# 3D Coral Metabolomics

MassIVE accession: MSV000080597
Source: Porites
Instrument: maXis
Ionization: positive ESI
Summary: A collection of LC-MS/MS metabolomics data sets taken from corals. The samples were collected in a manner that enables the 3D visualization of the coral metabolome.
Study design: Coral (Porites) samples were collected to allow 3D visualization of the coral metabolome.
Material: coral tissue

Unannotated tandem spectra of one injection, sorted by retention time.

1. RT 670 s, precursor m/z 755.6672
Major [over 20%]	254.820, 256.815, 258.812, 372.735, 374.732, 428.696, 430.691, 432.690, 434.687, 436.685, 485.698, 486.660, 488.652, 492.651
Minor [up to 20%]	429.733, 487.698, 544.623, 546.612

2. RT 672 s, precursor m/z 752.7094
Major [over 20%]	254.821, 372.733, 374.733, 376.730, 427.730, 428.696, 429.738, 430.694, 432.693, 434.690, 485.692, 486.656, 487.695, 488.657
Minor [up to 20%]	89.043, 256.825, 316.771, 436.687

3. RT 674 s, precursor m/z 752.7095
Major [over 20%]	256.814, 370.738, 372.733, 374.736, 376.730, 427.734, 428.695, 429.738, 430.696, 432.692, 434.687, 485.703, 486.659, 488.656, 490.652
Minor [up to 20%]	314.772, 483.711, 487.688

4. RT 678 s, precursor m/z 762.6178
Major [over 20%]	198.856, 211.044, 254.820, 256.814, 258.818, 314.781, 370.741, 428.693, 430.697, 432.687, 434.690, 444.669, 486.655, 488.653, 546.611, 548.608, 550.606, 604.570

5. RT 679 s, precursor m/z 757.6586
Major [over 20%]	198.853, 254.815, 256.811, 312.777, 372.738, 374.732, 428.701, 430.696, 432.691, 434.687, 436.690, 486.654, 487.689, 488.652, 490.651, 544.613, 546.610, 548.602

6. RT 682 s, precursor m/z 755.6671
Major [over 20%]	254.821, 256.817, 376.724, 430.699, 432.694, 434.688, 436.685, 486.656, 488.653, 490.652
Minor [up to 20%]	258.814, 372.739, 374.730, 428.698, 487.697, 488.729, 543.683, 546.614

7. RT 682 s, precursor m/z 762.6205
Major [over 20%]	256.816, 258.812, 372.733, 430.697, 432.694, 486.658, 488.655, 490.651, 546.607, 548.608, 550.602, 606.572
Minor [up to 20%]	123.030, 312.786, 367.767, 428.699, 552.603, 604.571

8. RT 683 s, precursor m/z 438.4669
Major [over 20%]	228.228, 438.468
Minor [up to 20%]	140.894, 163.084, 164.071, 215.221, 215.982, 237.138, 242.105, 242.241, 252.155, 255.052, 270.270, 277.134, 284.281, 309.150, 321.138, 436.316

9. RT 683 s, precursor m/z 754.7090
Major [over 20%]	254.820, 256.817, 258.816, 370.736, 372.733, 374.730, 428.699, 430.697, 432.691, 434.690, 436.689, 486.655, 487.694, 488.656, 490.650
Minor [up to 20%]	316.774, 543.648, 544.624

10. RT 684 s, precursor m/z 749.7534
Major [over 20%]	370.741, 372.737, 374.731, 428.699, 430.697, 432.693, 486.660, 488.657
Minor [up to 20%]	258.809, 314.778, 371.778, 423.735, 425.739, 427.736, 434.693, 482.728, 483.703, 485.694

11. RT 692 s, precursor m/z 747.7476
Major [over 20%]	369.781, 370.749, 372.732, 374.732, 376.734, 423.738, 425.739, 427.738, 428.695, 429.727, 430.692, 480.737, 483.698, 485.698
Minor [up to 20%]	301.209, 367.780, 422.775, 510.549

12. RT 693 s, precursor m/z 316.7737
Major [over 20%]	80.936, 82.927, 85.066, 97.050, 108.053, 142.892, 149.045, 151.001, 195.069, 201.104, 205.111, 242.120, 252.903, 256.119, 256.806, 278.130, 311.239, 315.169

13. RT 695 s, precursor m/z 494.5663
Major [over 20%]	494.565
Minor [up to 20%]	80.931, 103.992, 138.898, 161.090, 189.163, 204.051, 208.887, 224.024, 229.096, 254.284, 255.163, 258.723, 270.310, 350.173, 352.114, 391.313, 492.484

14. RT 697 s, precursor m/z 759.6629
Major [over 20%]	254.818, 432.695, 434.693, 488.656, 490.652, 546.614, 548.614
Minor [up to 20%]	196.859, 200.854, 256.815, 258.809, 372.730, 374.734, 376.719, 428.695, 430.696, 436.688, 544.618

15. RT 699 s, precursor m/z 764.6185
Major [over 20%]	254.817, 256.816, 258.811, 314.777, 370.737, 372.735, 374.729, 376.734, 388.865, 432.686, 486.658, 488.658, 490.655, 544.621, 546.613, 548.609, 550.611, 604.573

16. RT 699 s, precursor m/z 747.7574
Major [over 20%]	256.817, 369.777, 370.738, 372.731, 374.731, 376.728, 422.775, 425.739, 427.741, 428.691, 429.737, 430.696, 432.694, 478.745, 480.731, 483.697, 486.656
Minor [up to 20%]	371.777

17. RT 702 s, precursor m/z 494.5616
Major [over 20%]	494.563
Minor [up to 20%]	80.932, 140.889, 172.150, 177.110, 206.891, 240.945, 254.816, 260.986, 270.312, 296.026, 305.138, 305.169, 315.013, 316.108, 335.966, 338.953, 414.365

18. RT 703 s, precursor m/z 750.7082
Major [over 20%]	196.855, 256.814, 372.735, 374.732, 376.724, 425.747, 427.737, 428.698, 429.726, 430.693, 432.690, 434.688, 480.734, 483.695
Minor [up to 20%]	186.090, 370.735, 490.655, 510.557

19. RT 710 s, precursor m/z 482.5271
Major [over 20%]	254.275, 464.519, 482.527
Minor [up to 20%]	86.083, 160.097, 226.245, 231.241, 243.280, 255.282, 258.275, 259.275, 282.312, 283.255, 310.343, 338.101, 363.243, 465.521, 469.488

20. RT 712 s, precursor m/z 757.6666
Major [over 20%]	254.816, 256.815, 372.732, 432.691, 434.695, 486.657, 487.687, 488.656, 490.653, 492.650, 546.614, 548.611
Minor [up to 20%]	196.854, 312.781, 374.734, 386.724, 428.690, 544.621

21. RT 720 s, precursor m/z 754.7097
Major [over 20%]	254.819, 256.815, 374.730, 430.695, 432.690, 434.687, 486.656, 488.655, 490.651
Minor [up to 20%]	196.861, 318.772, 372.745, 428.696, 487.694, 541.656, 544.617, 546.617, 751.499

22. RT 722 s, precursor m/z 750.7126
Major [over 20%]	372.744, 374.735, 425.733, 427.739, 428.707, 430.696, 432.693, 434.687, 486.657
Minor [up to 20%]	254.817, 256.815, 314.784, 376.728, 480.746, 481.703, 482.734, 483.696, 487.692

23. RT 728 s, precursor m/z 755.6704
Major [over 20%]	254.819, 256.817, 372.734, 374.730, 376.729, 428.700, 430.695, 432.691, 434.689, 485.698, 486.656, 488.653, 490.650, 492.651, 544.616
Minor [up to 20%]	370.741, 431.721, 484.765

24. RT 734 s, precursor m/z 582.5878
Major [over 20%]	256.818, 281.288, 282.274, 299.301, 522.596
Minor [up to 20%]	81.056, 82.926, 87.960, 233.058, 254.837, 266.156, 274.879, 282.306, 285.285, 286.015, 312.316, 315.002, 537.530

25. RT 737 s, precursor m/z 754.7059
Major [over 20%]	254.819, 256.812, 372.737, 374.744, 428.695, 430.695, 432.693, 434.695, 436.691, 483.695, 485.692, 486.655, 487.693, 488.656, 490.651, 492.652, 544.609, 546.615

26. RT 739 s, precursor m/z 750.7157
Major [over 20%]	256.816, 258.817, 372.737, 374.736, 428.702, 429.745, 430.698, 432.694, 483.703, 485.693, 487.688, 488.657
Minor [up to 20%]	174.972, 225.212, 370.736, 376.732, 486.657, 510.547

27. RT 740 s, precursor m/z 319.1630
Major [over 20%]	213.106, 235.903, 237.112, 278.133, 319.163
Minor [up to 20%]	95.072, 124.074, 142.890, 149.067, 184.078, 196.076, 203.024, 211.096, 212.096, 233.117, 261.098, 262.113, 302.136

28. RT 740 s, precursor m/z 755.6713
Major [over 20%]	256.817, 372.734, 374.741, 376.725, 428.694, 430.693, 432.693, 434.687, 436.684, 485.700, 487.696, 488.656, 546.619
Minor [up to 20%]	370.746, 486.656, 513.195, 540.703, 544.624

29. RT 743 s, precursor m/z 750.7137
Major [over 20%]	256.821, 316.784, 370.734, 371.773, 372.736, 374.730, 425.737, 427.736, 428.699, 429.728, 430.695, 432.691, 434.685, 480.743, 483.704, 488.656
Minor [up to 20%]	254.815, 535.744

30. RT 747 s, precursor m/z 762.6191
Major [over 20%]	147.006, 196.858, 254.819, 256.818, 258.819, 374.732, 430.694, 432.691, 434.692, 488.652, 490.652, 492.651, 546.613, 548.607, 550.610, 552.608, 604.570, 606.568

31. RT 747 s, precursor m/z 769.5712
Major [over 20%]	254.817, 256.816, 260.814, 314.774, 370.742, 372.735, 374.732, 428.701, 430.696, 432.692, 434.693, 486.658, 488.655, 490.653, 546.615, 554.597, 606.572, 608.566

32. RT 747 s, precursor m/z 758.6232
Major [over 20%]	258.814, 372.732, 374.734, 428.700, 430.693, 432.692, 434.688, 488.656, 490.652, 544.621, 546.611, 548.604
Minor [up to 20%]	254.815, 370.738, 436.685, 486.654, 489.690, 550.609

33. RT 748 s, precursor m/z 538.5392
Major [over 20%]	281.290, 282.274, 283.281, 536.613
Minor [up to 20%]	80.933, 137.917, 147.006, 169.149, 183.014, 211.041, 244.032, 252.258, 278.213, 282.350, 299.306, 300.306, 304.990, 306.986

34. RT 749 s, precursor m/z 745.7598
Major [over 20%]	254.820, 256.819, 258.804, 314.778, 367.779, 369.782, 370.741, 371.775, 372.737, 420.785, 425.742, 428.705, 480.747
Minor [up to 20%]	193.076, 277.991, 353.106, 476.743, 510.583

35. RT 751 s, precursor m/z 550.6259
Major [over 20%]	256.816, 550.626
Minor [up to 20%]	147.004, 151.001, 151.118, 200.850, 205.002, 231.072, 233.764, 241.014, 255.111, 263.840, 281.292, 284.287, 315.187, 338.120, 493.227, 548.321

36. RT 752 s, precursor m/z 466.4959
Major [over 20%]	466.499
Minor [up to 20%]	102.079, 105.002, 162.993, 198.860, 202.825, 214.210, 232.016, 242.240, 255.124, 256.265, 257.272, 258.808, 288.942, 295.114, 298.309, 351.166, 397.176

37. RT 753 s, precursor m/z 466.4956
Major [over 20%]	242.239, 466.497
Minor [up to 20%]	88.064, 96.908, 102.081, 147.003, 149.128, 154.053, 197.054, 208.889, 215.991, 220.032, 228.227, 243.247, 254.137, 260.804, 268.142, 296.040

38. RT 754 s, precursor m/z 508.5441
Major [over 20%]	508.543
Minor [up to 20%]	135.104, 139.061, 143.106, 147.004, 168.026, 179.130, 198.856, 200.859, 217.006, 239.088, 256.259, 257.259, 275.190, 284.300, 336.973, 393.272, 466.502

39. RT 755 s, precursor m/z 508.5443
Major [over 20%]	508.544
Minor [up to 20%]	88.062, 147.009, 151.067, 153.119, 169.014, 192.069, 200.853, 212.041, 213.244, 248.149, 256.256, 256.816, 284.290, 312.320, 466.496, 467.500, 481.968

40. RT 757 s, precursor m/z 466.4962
Major [over 20%]	242.239, 466.496
Minor [up to 20%]	80.936, 88.062, 100.062, 102.084, 103.995, 152.001, 169.030, 214.197, 214.215, 217.967, 228.223, 243.247, 256.260, 270.275, 292.116, 300.996

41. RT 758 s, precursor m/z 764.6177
Major [over 20%]	374.737, 488.653, 494.656, 546.611, 548.610, 550.608, 552.599, 604.570, 606.567, 608.568
Minor [up to 20%]	256.815, 321.186, 430.693, 486.650, 547.645, 549.648, 602.575, 610.561

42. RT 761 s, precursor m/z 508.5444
Major [over 20%]	508.544
Minor [up to 20%]	80.932, 90.965, 102.077, 123.028, 132.069, 151.005, 190.011, 206.891, 256.258, 256.307, 257.310, 264.852, 284.288, 285.297, 340.347, 401.100, 506.422

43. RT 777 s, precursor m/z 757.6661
Major [over 20%]	254.818, 256.819, 374.735, 428.701, 430.698, 432.695, 434.695, 436.689, 488.657, 492.726, 546.614
Minor [up to 20%]	293.018, 312.777, 318.785, 372.741, 438.680, 543.662, 548.607

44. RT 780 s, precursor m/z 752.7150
Major [over 20%]	374.733, 428.699, 430.699, 432.694, 434.687, 488.653
Minor [up to 20%]	190.017, 254.818, 256.822, 258.816, 260.808, 353.256, 431.731, 436.748, 485.704, 486.656, 511.558, 544.612

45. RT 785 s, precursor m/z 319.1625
Major [over 20%]	213.107, 214.110, 236.099, 261.107, 319.164
Minor [up to 20%]	86.980, 124.074, 187.095, 203.080, 211.094, 225.104, 237.108, 238.014, 239.141, 245.074, 278.144, 279.122, 292.120

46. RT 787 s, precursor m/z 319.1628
Major [over 20%]	213.105, 319.164
Minor [up to 20%]	122.075, 134.071, 212.070, 214.107, 215.113, 234.098, 236.100, 237.106, 238.108, 239.112, 261.111, 262.121, 264.141, 265.120, 278.134, 302.139
